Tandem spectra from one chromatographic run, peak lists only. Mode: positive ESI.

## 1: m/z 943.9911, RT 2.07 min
No.          mass/charge  intensity
1            943.990      999
2            868.588      97
3            735.983      160
4            731.697      82
5            710.961      91
6            707.706      104
7            685.117      89
8            666.893      104
9            570.768      84
10           550.044      74
11           549.181      77
12           539.716      148
13           535.817      110
14           526.970      74
15           392.979      117
16           340.957      107
17           277.206      150
18           175.032      130

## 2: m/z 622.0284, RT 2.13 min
No.          mass/charge  intensity
1            622.032      999
2            591.992      59
3            552.864      74
4            549.773      95
5            543.860      80
6            540.012      190
7            513.724      72
8            490.017      58
9            462.956      68
10           459.756      72
11           457.960      84
12           412.050      63
13           367.951      80
14           329.956      61
15           322.904      85
16           273.108      57
17           225.871      84
18           205.081      60

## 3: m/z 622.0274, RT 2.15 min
No.          mass/charge  intensity
1            622.030      999
2            560.978      148
3            544.847      96
4            542.024      101
5            540.010      355
6            511.204      107
7            504.178      119
8            476.049      104
9            473.078      125
10           450.956      114
11           416.945      91
12           406.893      114
13           386.979      116
14           384.852      91
15           373.045      101
16           352.969      150
17           269.937      112
18           197.041      91

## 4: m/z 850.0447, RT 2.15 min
No.          mass/charge  intensity
1            815.263      85
2            810.002      92
3            808.076      72
4            807.996      999
5            791.977      90
6            749.923      76
7            730.539      70
8            700.124      83
9            676.810      66
10           668.765      78
11           655.991      95
12           644.654      65
13           601.226      75
14           555.817      94
15           527.526      104
16           499.950      76
17           377.123      68
18           325.213      75

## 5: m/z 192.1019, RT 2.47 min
No.          mass/charge  intensity
1            192.102      999
2            175.097      106

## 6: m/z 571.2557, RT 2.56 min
No.          mass/charge  intensity
1            467.259      103
2            453.231      113
3            441.053      136
4            412.002      239
5            390.985      123
6            355.191      145
7            343.074      113
8            314.983      139
9            314.178      110
10           303.189      126
11           302.083      129
12           301.072      999
13           294.168      124
14           293.174      490
15           291.162      226
16           266.061      114
17           211.078      124
18           175.123      149

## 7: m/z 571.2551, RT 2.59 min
No.          mass/charge  intensity
1            548.842      49
2            537.161      45
3            472.050      58
4            451.026      49
5            400.789      46
6            355.049      43
7            338.110      49
8            323.058      42
9            306.106      45
10           305.136      54
11           303.069      187
12           302.074      109
13           301.072      999
14           294.178      52
15           293.169      256
16           293.133      42
17           291.158      108
18           288.875      56

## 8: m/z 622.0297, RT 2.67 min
No.          mass/charge  intensity
1            622.037      999
2            558.009      156
3            540.021      227
4            485.145      159
5            477.103      177
6            461.009      247
7            449.121      168
8            440.512      190
9            436.006      156
10           433.483      240
11           414.872      292
12           393.968      145
13           373.934      168
14           302.045      125
15           245.944      145
16           245.101      179
17           235.061      159
18           186.963      125

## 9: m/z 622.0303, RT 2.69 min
No.          mass/charge  intensity
1            622.026      999
2            580.828      77
3            540.002      174
4            510.917      86
5            490.137      62
6            468.162      68
7            455.973      89
8            454.932      67
9            421.076      104
10           407.033      59
11           376.920      73
12           337.104      72
13           325.175      94
14           325.036      67
15           303.057      96
16           291.095      77
17           284.955      107
18           268.096      108

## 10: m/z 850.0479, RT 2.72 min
No.          mass/charge  intensity
1            809.021      227
2            808.001      999
3            754.147      135
4            715.083      157
5            675.611      182
6            608.072      148
7            595.102      124
8            592.989      143
9            587.924      138
10           575.007      175
11           559.221      187
12           510.173      197
13           470.125      115
14           454.897      157
15           427.244      120
16           400.036      232
17           294.109      120
18           253.120      143

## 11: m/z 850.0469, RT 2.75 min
No.          mass/charge  intensity
1            809.019      124
2            808.003      999
3            790.151      113
4            706.095      125
5            691.563      116
6            646.960      120
7            642.593      159
8            631.125      106
9            602.782      140
10           587.197      117
11           574.902      97
12           518.544      140
13           474.217      198
14           467.520      122
15           432.910      105
16           404.063      192
17           397.228      103
18           353.232      108

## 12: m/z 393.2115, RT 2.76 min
No.          mass/charge  intensity
1            393.208      999
2            390.107      52
3            311.166      114
4            309.113      49
5            304.067      48
6            301.144      79
7            283.001      82
8            279.039      56
9            275.105      83
10           266.068      48
11           249.006      107
12           233.078      114
13           229.118      55
14           218.057      98
15           213.086      108
16           194.989      67
17           186.038      82
18           184.102      73

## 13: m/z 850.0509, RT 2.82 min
No.          mass/charge  intensity
1            847.436      109
2            809.015      206
3            808.063      263
4            808.001      999
5            736.189      105
6            686.858      107
7            686.149      104
8            647.127      127
9            626.018      173
10           593.107      107
11           584.131      123
12           578.980      114
13           573.034      158
14           541.269      100
15           473.189      107
16           460.994      133
17           328.046      171
18           249.085      135

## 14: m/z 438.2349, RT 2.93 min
No.          mass/charge  intensity
1            438.240      999
2            432.176      112
3            420.046      210
4            418.237      188
5            394.003      174
6            361.094      250
7            356.987      224
8            346.061      340
9            345.107      170
10           344.981      166
11           329.230      235
12           328.910      253
13           326.161      264
14           310.926      224
15           299.011      181
16           284.088      261
17           278.069      221
18           236.024      275

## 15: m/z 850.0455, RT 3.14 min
No.          mass/charge  intensity
1            808.999      163
2            807.996      999
3            682.876      117
4            647.604      163
5            641.168      112
6            638.774      106
7            601.045      150
8            588.072      115
9            572.636      106
10           570.489      117
11           554.972      133
12           553.976      116
13           415.698      133
14           406.889      120
15           335.031      146
16           291.190      99
17           239.036      102
18           216.020      129

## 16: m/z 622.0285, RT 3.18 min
No.          mass/charge  intensity
1            622.028      999
2            561.239      128
3            540.012      362
4            532.187      116
5            512.273      188
6            507.591      151
7            503.228      116
8            490.099      121
9            468.113      144
10           466.569      139
11           455.990      124
12           416.135      116
13           414.116      172
14           402.004      141
15           401.898      115
16           274.929      124
17           267.137      133
18           213.123      115

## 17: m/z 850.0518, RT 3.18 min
No.          mass/charge  intensity
1            809.024      209
2            807.998      999
3            751.134      146
4            736.090      146
5            696.031      171
6            685.012      122
7            609.611      143
8            568.125      138
9            567.566      125
10           555.853      145
11           531.012      131
12           527.164      167
13           522.137      122
14           479.933      133
15           418.158      140
16           313.109      143
17           293.047      127
18           278.133      138

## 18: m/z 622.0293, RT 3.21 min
No.          mass/charge  intensity
1            622.024      999
2            558.013      98
3            540.004      353
4            507.237      113
5            503.066      105
6            478.049      101
7            477.973      98
8            476.939      106
9            467.159      143
10           456.965      212
11           432.128      101
12           425.686      126
13           405.450      110
14           404.197      102
15           393.965      148
16           386.013      111
17           364.098      152
18           189.020      104

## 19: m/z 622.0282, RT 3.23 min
No.          mass/charge  intensity
1            622.028      999
2            547.712      96
3            536.075      115
4            478.989      120
5            477.978      185
6            469.045      123
7            467.144      111
8            455.221      90
9            415.974      98
10           415.167      93
11           395.967      90
12           327.995      89
13           294.056      112
14           287.013      109
15           285.188      127
16           282.112      109
17           279.149      132
18           275.963      120

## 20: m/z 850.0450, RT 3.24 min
No.          mass/charge  intensity
1            848.400      120
2            809.009      235
3            808.000      999
4            720.228      100
5            717.800      148
6            705.089      120
7            694.072      117
8            661.597      112
9            646.803      107
10           617.165      117
11           600.192      118
12           578.964      97
13           556.908      143
14           552.538      146
15           531.033      184
16           472.171      118
17           397.044      108
18           293.175      105

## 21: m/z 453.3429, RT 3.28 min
No.          mass/charge  intensity
1            453.338      999
2            436.342      104
3            435.328      210
4            424.205      115
5            351.128      100
6            336.232      139
7            326.277      274
8            273.122      140
9            267.154      99
10           257.101      93
11           255.128      136
12           242.166      99
13           227.173      119
14           226.194      153
15           216.938      101
16           211.154      144
17           210.149      491
18           209.169      235

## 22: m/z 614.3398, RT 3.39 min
No.          mass/charge  intensity
1            568.076      851
2            563.308      601
3            520.329      583
4            509.128      527
5            493.247      694
6            476.047      749
7            430.113      851
8            388.080      536
9            369.097      657
10           365.147      638
11           337.105      592
12           324.893      999
13           317.902      583
14           300.164      601
15           228.089      897
16           213.125      610
17           208.074      527
18           191.110      666

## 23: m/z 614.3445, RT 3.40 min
No.          mass/charge  intensity
1            614.346      999
2            517.041      127
3            502.932      143
4            493.177      123
5            455.144      136
6            448.063      143
7            438.660      178
8            437.212      136
9            406.079      200
10           393.027      130
11           381.274      110
12           352.856      108
13           331.215      103
14           316.111      163
15           278.092      141
16           254.997      134
17           236.109      119
18           224.142      176

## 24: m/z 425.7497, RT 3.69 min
No.          mass/charge  intensity
1            403.195      573
2            391.200      678
3            390.932      652
4            385.231      539
5            377.659      599
6            362.994      599
7            346.062      808
8            336.090      669
9            324.154      556
10           315.102      573
11           305.937      608
12           276.085      912
13           260.119      834
14           243.124      730
15           235.113      530
16           221.952      773
17           207.028      626
18           196.082      999

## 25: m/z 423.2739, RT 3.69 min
No.          mass/charge  intensity
1            403.214      372
2            365.191      586
3            365.152      494
4            363.174      392
5            361.140      382
6            337.183      780
7            336.049      469
8            310.949      418
9            308.134      382
10           286.017      703
11           284.148      968
12           280.145      377
13           273.108      438
14           268.050      382
15           248.103      382
16           246.080      398
17           234.116      999
18           202.105      443

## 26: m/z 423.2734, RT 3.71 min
No.          mass/charge  intensity
1            403.712      760
2            376.885      478
3            364.277      457
4            361.010      612
5            340.142      577
6            304.091      647
7            298.016      471
8            277.084      886
9            271.127      816
10           267.135      450
11           262.122      746
12           261.138      506
13           251.975      471
14           239.101      528
15           234.108      528
16           220.128      577
17           213.971      999
18           192.063      943

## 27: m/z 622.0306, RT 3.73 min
No.          mass/charge  intensity
1            622.028      999
2            522.854      154
3            518.080      103
4            490.003      97
5            479.003      108
6            477.988      99
7            467.934      104
8            462.055      107
9            456.186      139
10           441.937      151
11           437.037      106
12           418.045      131
13           387.103      135
14           362.054      125
15           355.945      122
16           352.954      161
17           200.112      113
18           195.064      100

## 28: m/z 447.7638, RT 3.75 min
No.          mass/charge  intensity
1            444.907      594
2            425.210      635
3            375.463      793
4            375.206      561
5            357.129      735
6            354.223      479
7            328.878      553
8            324.088      710
9            306.141      743
10           302.906      561
11           293.142      999
12           291.873      710
13           285.118      553
14           240.112      735
15           239.138      594
16           213.123      537
17           178.120      702
18           168.078      957

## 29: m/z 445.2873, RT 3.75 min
No.          mass/charge  intensity
1            443.054      500
2            390.920      746
3            350.684      936
4            350.180      598
5            342.089      584
6            337.218      492
7            327.156      549
8            324.989      591
9            321.123      514
10           305.138      985
11           286.915      711
12           284.093      689
13           282.152      612
14           279.108      781
15           239.152      872
16           234.108      542
17           233.062      809
18           177.114      999

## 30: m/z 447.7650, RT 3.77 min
No.          mass/charge  intensity
1            446.191      413
2            425.218      619
3            369.084      512
4            358.069      512
5            355.001      413
6            352.167      429
7            350.183      570
8            349.113      413
9            326.813      438
10           325.076      785
11           313.055      710
12           290.941      933
13           287.037      636
14           271.133      999
15           254.216      471
16           251.167      949
17           222.063      537
18           218.103      768

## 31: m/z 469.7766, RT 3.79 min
No.          mass/charge  intensity
1            467.266      586
2            467.220      628
3            433.842      908
4            412.032      677
5            376.990      933
6            374.042      545
7            370.049      677
8            368.215      586
9            352.917      727
10           331.174      942
11           303.080      520
12           284.945      999
13           282.993      553
14           221.134      677
15           213.120      603
16           209.102      875
17           206.039      950
18           177.116      479

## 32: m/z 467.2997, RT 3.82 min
No.          mass/charge  intensity
1            465.161      697
2            447.234      999
3            427.100      577
4            426.713      605
5            412.035      570
6            399.110      711
7            395.329      591
8            363.669      767
9            359.261      577
10           353.088      682
11           340.121      718
12           320.157      549
13           283.918      598
14           283.017      654
15           268.094      661
16           259.125      633
17           221.131      542
18           210.115      542

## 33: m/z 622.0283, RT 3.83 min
No.          mass/charge  intensity
1            622.029      999
2            591.300      158
3            558.026      159
4            557.589      126
5            552.091      159
6            540.002      237
7            504.698      156
8            491.189      131
9            455.993      131
10           444.983      154
11           430.889      129
12           423.124      191
13           411.429      129
14           398.941      126
15           365.151      136
16           299.102      237
17           209.073      159
18           197.046      133

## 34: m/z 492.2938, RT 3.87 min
No.          mass/charge  intensity
1            469.248      386
2            446.690      473
3            424.204      545
4            407.883      405
5            359.070      512
6            336.760      439
7            322.900      386
8            307.974      642
9            307.201      430
10           304.166      415
11           248.080      468
12           240.111      622
13           199.087      410
14           197.125      488
15           192.100      999
16           189.046      391
17           178.993      439
18           173.126      425

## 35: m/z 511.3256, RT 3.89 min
No.          mass/charge  intensity
1            480.147      785
2            424.969      739
3            412.694      739
4            362.721      656
5            355.051      739
6            353.124      579
7            352.951      549
8            346.939      778
9            346.164      648
10           330.044      999
11           320.143      915
12           285.128      595
13           259.037      587
14           240.158      640
15           239.146      854
16           237.919      656
17           213.123      549
18           177.114      717

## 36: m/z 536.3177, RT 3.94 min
No.          mass/charge  intensity
1            531.067      676
2            518.176      631
3            499.702      661
4            488.058      999
5            483.253      623
6            462.865      541
7            413.454      608
8            399.993      541
9            397.483      691
10           389.149      623
11           388.465      954
12           375.211      548
13           368.958      593
14           358.243      811
15           301.183      631
16           262.145      586
17           220.126      541
18           217.101      601

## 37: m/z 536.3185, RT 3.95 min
No.          mass/charge  intensity
1            533.226      938
2            487.126      798
3            433.113      859
4            432.716      815
5            387.991      789
6            368.951      999
7            366.969      973
8            324.029      946
9            318.933      745
10           317.979      745
11           287.147      868
12           275.981      850
13           246.072      692
14           237.013      736
15           229.125      841
16           221.144      946
17           199.788      745
18           197.072      736

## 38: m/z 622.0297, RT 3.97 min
No.          mass/charge  intensity
1            622.033      999
2            576.235      114
3            528.250      108
4            498.210      138
5            471.015      116
6            446.123      107
7            428.011      107
8            378.969      114
9            339.164      115
10           329.867      99
11           307.155      150
12           267.070      104
13           266.032      122
14           260.088      104
15           244.922      101
16           237.029      116
17           230.136      135
18           174.133      101

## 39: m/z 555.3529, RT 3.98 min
No.          mass/charge  intensity
1            546.953      474
2            527.219      470
3            517.250      405
4            486.365      410
5            429.960      382
6            395.952      387
7            392.198      382
8            390.894      778
9            385.878      465
10           328.128      424
11           326.202      451
12           288.161      479
13           264.088      382
14           197.105      447
15           190.052      497
16           188.097      373
17           186.105      460
18           177.111      999

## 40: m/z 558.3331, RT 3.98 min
No.          mass/charge  intensity
1            555.270      395
2            535.284      575
3            523.030      345
4            454.191      365
5            447.035      594
6            419.222      379
7            407.892      345
8            348.169      390
9            346.939      575
10           337.065      345
11           282.084      350
12           246.109      435
13           234.003      350
14           224.098      439
15           219.136      509
16           191.021      424
17           177.115      999
18           166.085      530

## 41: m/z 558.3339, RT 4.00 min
No.          mass/charge  intensity
1            519.316      496
2            514.033      496
3            474.363      533
4            437.848      744
5            397.117      766
6            387.177      511
7            382.170      593
8            351.943      916
9            351.181      518
10           344.960      511
11           328.203      999
12           291.914      631
13           284.138      961
14           281.150      721
15           277.161      841
16           243.126      556
17           223.106      736
18           221.144      729

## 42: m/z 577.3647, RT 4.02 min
No.          mass/charge  intensity
1            572.300      574
2            526.286      574
3            481.250      663
4            469.181      693
5            450.103      842
6            442.215      708
7            410.272      589
8            406.176      745
9            400.799      552
10           392.010      641
11           371.016      604
12           361.878      611
13           351.969      686
14           349.981      537
15           306.965      775
16           290.116      999
17           213.168      604
18           177.109      835

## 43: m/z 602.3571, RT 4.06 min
No.          mass/charge  intensity
1            581.388      812
2            549.047      457
3            541.982      698
4            530.580      626
5            512.588      746
6            493.092      457
7            479.250      999
8            448.113      481
9            437.222      500
10           428.020      523
11           401.091      529
12           393.956      500
13           385.026      590
14           317.042      445
15           314.950      445
16           265.157      475
17           221.134      463
18           168.105      445

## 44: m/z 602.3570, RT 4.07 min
No.          mass/charge  intensity
1            599.358      574
2            549.211      641
3            505.933      716
4            501.942      749
5            489.879      632
6            480.829      674
7            466.053      891
8            445.056      574
9            441.382      799
10           432.213      891
11           419.197      683
12           407.818      999
13           389.017      749
14           374.462      574
15           358.982      899
16           348.837      799
17           212.116      866
18           166.090      949

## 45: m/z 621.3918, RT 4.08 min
No.          mass/charge  intensity
1            575.691      822
2            564.535      632
3            481.902      659
4            464.022      557
5            449.163      768
6            446.024      619
7            430.836      931
8            429.098      625
9            417.257      734
10           405.018      591
11           403.150      734
12           342.152      571
13           282.981      646
14           226.182      809
15           219.124      666
16           199.121      999
17           192.062      564
18           185.100      890

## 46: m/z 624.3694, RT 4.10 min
No.          mass/charge  intensity
1            622.028      999
2            611.318      129
3            553.975      135
4            553.819      134
5            551.299      174
6            510.168      119
7            497.736      152
8            478.749      119
9            440.535      168
10           440.152      145
11           437.240      283
12           416.229      140
13           385.175      123
14           364.859      126
15           331.170      123
16           262.114      155
17           221.139      273
18           210.110      172

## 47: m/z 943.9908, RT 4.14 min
No.          mass/charge  intensity
1            943.990      999
2            904.343      117
3            858.894      130
4            796.813      113
5            744.795      144
6            707.011      124
7            698.726      184
8            676.925      108
9            670.927      124
10           640.502      153
11           604.943      119
12           570.146      108
13           508.884      142
14           468.691      160
15           422.459      148
16           393.042      169
17           311.261      131
18           289.146      142

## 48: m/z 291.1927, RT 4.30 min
No.          mass/charge  intensity
1            291.190      999
2            289.165      86
3            274.217      269
4            272.042      115
5            249.106      131
6            245.152      178
7            244.110      48
8            238.961      81
9            233.094      160
10           229.064      163
11           226.047      166
12           219.054      121
13           202.105      145

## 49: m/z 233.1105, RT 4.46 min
No.          mass/charge  intensity
1            233.111      999
2            214.918      29

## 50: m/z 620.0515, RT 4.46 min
No.          mass/charge  intensity
1            565.230      333
2            533.070      333
3            523.401      549
4            453.131      405
5            443.383      630
6            442.013      378
7            378.961      342
8            367.891      387
9            365.116      351
10           333.171      437
11           315.181      625
12           315.148      526
13           308.980      338
14           299.147      621
15           296.104      419
16           295.040      347
17           293.212      999
18           237.085      400

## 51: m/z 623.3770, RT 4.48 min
No.          mass/charge  intensity
1            611.330      546
2            556.715      562
3            540.020      835
4            522.920      703
5            487.857      562
6            483.151      546
7            473.208      570
8            471.753      804
9            462.070      695
10           460.069      593
11           437.197      617
12           433.702      999
13           418.969      765
14           414.264      617
15           392.871      671
16           331.148      601
17           219.120      703
18           177.056      679

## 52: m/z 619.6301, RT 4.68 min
No.          mass/charge  intensity
1            607.819      841
2            598.920      612
3            569.309      999
4            568.357      693
5            567.297      479
6            517.224      597
7            480.684      601
8            459.316      545
9            393.203      754
10           328.173      504
11           257.054      489
12           240.081      540
13           232.129      586
14           220.098      617
15           209.107      474
16           196.098      525
17           177.114      938
18           168.108      550

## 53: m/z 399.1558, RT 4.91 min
No.          mass/charge  intensity
1            302.042      61
2            300.054      145
3            285.093      53
4            233.171      138
5            232.169      999
6            214.155      47

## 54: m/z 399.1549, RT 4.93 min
No.          mass/charge  intensity
1            395.224      41
2            362.909      68
3            340.972      52
4            323.122      45
5            303.093      43
6            301.336      45
7            301.052      122
8            300.047      138
9            277.098      58
10           257.119      55
11           257.092      47
12           232.168      999
13           226.919      53
14           220.165      47
15           211.142      51
16           210.930      55
17           203.138      45
18           182.040      47

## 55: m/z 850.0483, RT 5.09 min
No.          mass/charge  intensity
1            831.951      143
2            809.000      173
3            808.003      999
4            698.908      145
5            693.698      149
6            676.910      143
7            651.011      149
8            629.154      147
9            576.906      208
10           565.793      165
11           545.068      176
12           537.185      162
13           524.289      169
14           358.202      143
15           340.947      150
16           338.179      184
17           327.218      149
18           311.148      150

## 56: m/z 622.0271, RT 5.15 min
No.          mass/charge  intensity
1            622.025      999
2            602.331      161
3            586.185      163
4            505.566      211
5            486.036      232
6            478.002      195
7            465.908      167
8            456.943      157
9            438.238      153
10           391.248      187
11           388.103      173
12           352.919      155
13           337.118      173
14           303.104      159
15           284.188      155
16           250.103      151
17           223.133      203
18           183.118      201

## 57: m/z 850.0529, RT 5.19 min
No.          mass/charge  intensity
1            808.996      307
2            808.005      999
3            761.459      158
4            749.034      109
5            728.308      125
6            693.915      124
7            683.752      122
8            681.686      116
9            594.040      140
10           523.104      106
11           472.276      124
12           462.680      146
13           414.797      169
14           405.101      115
15           302.994      136
16           273.170      121
17           251.121      100
18           226.047      108

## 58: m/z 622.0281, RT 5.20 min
No.          mass/charge  intensity
1            622.030      999
2            579.254      189
3            540.014      262
4            524.888      159
5            513.584      226
6            497.337      184
7            466.992      171
8            465.130      177
9            456.212      214
10           399.106      202
11           345.113      177
12           342.104      175
13           290.970      168
14           287.039      154
15           284.140      149
16           246.190      161
17           237.152      223
18           192.100      253

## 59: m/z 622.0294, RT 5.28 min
No.          mass/charge  intensity
1            622.033      999
2            558.019      201
3            544.318      124
4            536.164      149
5            525.287      154
6            478.966      150
7            454.777      150
8            448.999      132
9            426.148      170
10           410.041      154
11           401.947      110
12           394.204      167
13           337.102      114
14           282.954      139
15           276.092      180
16           276.036      144
17           252.035      121
18           243.119      114

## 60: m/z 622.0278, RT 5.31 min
No.          mass/charge  intensity
1            622.031      999
2            612.711      146
3            607.285      144
4            561.259      171
5            541.012      196
6            519.016      185
7            477.984      146
8            441.235      138
9            422.438      163
10           421.006      177
11           409.887      146
12           409.162      152
13           407.206      163
14           348.175      171
15           331.024      150
16           318.984      301
17           290.017      140
18           279.139      163

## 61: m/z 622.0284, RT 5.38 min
No.          mass/charge  intensity
1            622.032      999
2            620.242      129
3            574.191      144
4            558.011      156
5            540.016      318
6            529.284      142
7            478.961      145
8            461.072      123
9            460.308      177
10           410.190      167
11           407.045      132
12           381.166      127
13           370.050      129
14           361.196      121
15           335.194      127
16           316.020      129
17           300.875      129
18           215.143      167

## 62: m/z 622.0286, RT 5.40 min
No.          mass/charge  intensity
1            622.026      999
2            608.578      153
3            575.165      139
4            539.091      133
5            537.547      142
6            537.298      182
7            510.988      200
8            502.143      137
9            465.924      150
10           443.053      153
11           413.438      160
12           389.093      164
13           379.243      171
14           363.175      131
15           340.893      153
16           328.980      129
17           256.197      200
18           254.976      182

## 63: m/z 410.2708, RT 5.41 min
No.          mass/charge  intensity
1            401.049      535
2            394.203      598
3            393.188      591
4            383.161      479
5            381.088      682
6            375.227      746
7            328.945      535
8            321.206      577
9            292.895      500
10           283.779      598
11           283.081      549
12           281.053      500
13           270.908      591
14           259.966      535
15           249.095      999
16           246.005      633
17           215.061      521
18           193.101      500

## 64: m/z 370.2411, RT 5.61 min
No.          mass/charge  intensity
1            370.240      159
2            331.224      76
3            326.992      89
4            325.198      89
5            301.085      47
6            296.133      107
7            289.230      83
8            289.157      247
9            288.161      999
10           270.148      101
11           226.138      71
12           216.117      68
13           187.071      103
14           186.098      171
15           176.106      97

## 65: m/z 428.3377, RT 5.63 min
No.          mass/charge  intensity
1            411.246      778
2            388.230      568
3            375.052      799
4            357.060      536
5            320.881      946
6            310.940      599
7            269.155      536
8            259.946      662
9            256.179      736
10           247.035      725
11           239.245      999
12           238.143      757
13           225.150      904
14           221.229      873
15           212.960      673
16           211.152      862
17           209.045      768
18           173.059      558

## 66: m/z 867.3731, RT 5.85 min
No.          mass/charge  intensity
1            754.384      66
2            746.879      71
3            716.939      64
4            693.083      69
5            642.552      64
6            609.060      64
7            605.041      57
8            571.213      58
9            556.811      64
10           522.784      57
11           519.161      60
12           471.174      63
13           455.173      201
14           454.174      349
15           453.167      999
16           437.193      65
17           314.944      90
18           190.115      75

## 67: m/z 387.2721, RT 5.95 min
No.          mass/charge  intensity
1            387.267      999
2            372.366      59
3            365.433      39
4            359.128      67
5            349.169      83
6            321.954      47
7            303.995      114
8            298.989      103
9            275.116      54
10           275.000      110
11           266.919      109
12           259.850      118
13           229.995      100

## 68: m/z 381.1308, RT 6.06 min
No.          mass/charge  intensity
1            381.128      999
2            357.233      78
3            341.237      64
4            323.083      69
5            318.960      102
6            277.125      136
7            243.114      119
8            229.048      45
9            228.127      99
10           228.036      84
11           220.026      85
12           165.070      97

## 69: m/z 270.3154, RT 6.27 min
No.          mass/charge  intensity
1            270.315      999
2            185.096      134

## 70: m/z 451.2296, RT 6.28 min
No.          mass/charge  intensity
1            451.227      999
2            390.246      59
3            388.311      68
4            371.248      55
5            368.431      69
6            361.384      60
7            355.212      86
8            353.250      115
9            353.060      64
10           352.141      56
11           350.183      108
12           333.973      69
13           324.028      55
14           268.944      61
15           254.199      65
16           253.101      71
17           239.136      70
18           189.134      64

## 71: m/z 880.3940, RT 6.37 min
No.          mass/charge  intensity
1            880.397      999
2            821.425      157
3            821.371      196
4            820.365      359
5            800.219      140
6            760.349      245
7            686.234      204
8            624.129      144
9            599.167      146
10           582.834      204
11           582.263      148
12           542.316      241
13           531.766      204
14           506.736      172
15           467.217      241
16           314.279      170
17           283.035      175
18           183.115      155

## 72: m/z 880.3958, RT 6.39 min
No.          mass/charge  intensity
1            880.387      999
2            821.391      173
3            820.391      243
4            811.496      121
5            783.241      144
6            783.191      121
7            775.071      145
8            748.132      131
9            744.982      131
10           724.288      124
11           702.192      159
12           662.310      115
13           597.705      174
14           454.142      116
15           407.214      119
16           331.192      134
17           325.139      122
18           318.233      182

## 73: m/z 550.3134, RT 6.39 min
No.          mass/charge  intensity
1            548.351      55
2            499.061      52
3            491.160      58
4            475.192      115
5            473.192      65
6            466.097      55
7            371.197      95
8            370.198      51
9            344.960      55
10           338.280      154
11           337.274      999
12           299.183      66
13           295.933      76
14           293.103      78
15           263.232      95
16           263.064      66
17           244.117      60
18           176.155      59

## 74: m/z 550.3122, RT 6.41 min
No.          mass/charge  intensity
1            537.266      87
2            530.167      89
3            449.253      116
4            426.788      87
5            422.933      79
6            416.937      92
7            395.864      120
8            391.178      132
9            376.790      89
10           361.111      114
11           338.271      458
12           337.271      999
13           283.194      99
14           251.105      80
15           213.113      90
16           211.109      92
17           198.094      79
18           178.159      108

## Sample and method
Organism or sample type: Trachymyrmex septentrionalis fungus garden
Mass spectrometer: maXis
Method: C18 reversed phase, ESI, maXis Q-TOF
Extract: dichloromethane/methanol
Material: fungus garden
Project: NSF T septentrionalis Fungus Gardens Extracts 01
